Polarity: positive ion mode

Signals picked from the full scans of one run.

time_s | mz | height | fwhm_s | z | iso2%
1074 | 154.990 | 4.7e2 | 16 | - | -
1074 | 151.953 | 2.0e2 | 10 | - | -
1074 | 299.890 | 1.8e2 | 10 | - | -
1075 | 158.960 | 7.4e2 | 19 | - | -
1075 | 182.983 | 6.2e2 | 12 | - | -
1076 | 130.967 | 3.5e2 | 23 | - | -
1076 | 246.863 | 2.0e2 | 4 | - | -
1076 | 141.954 | 9.7e2 | 32 | - | -
1076 | 159.970 | 1.8e2 | 18 | - | -
1077 | 295.880 | 2.1e2 | 10 | - | -
1077 | 111.978 | 2.0e2 | 10 | - | -
1077 | 258.883 | 3.7e2 | 17 | - | -
1078 | 287.885 | 4.8e2 | 12 | 1 | -
1078 | 246.860 | 2.5e2 | 4 | - | -
1080 | 113.960 | 8.6e2 | 28 | - | -
1080 | 142.964 | 1.6e2 | 20 | - | -
1080 | 363.784 | 1.5e2 | 14 | - | -
1081 | 111.973 | 1.8e2 | 8 | - | -
1082 | 246.863 | 3.2e2 | 11 | - | -
1083 | 139.968 | 1.7e2 | 20 | - | -
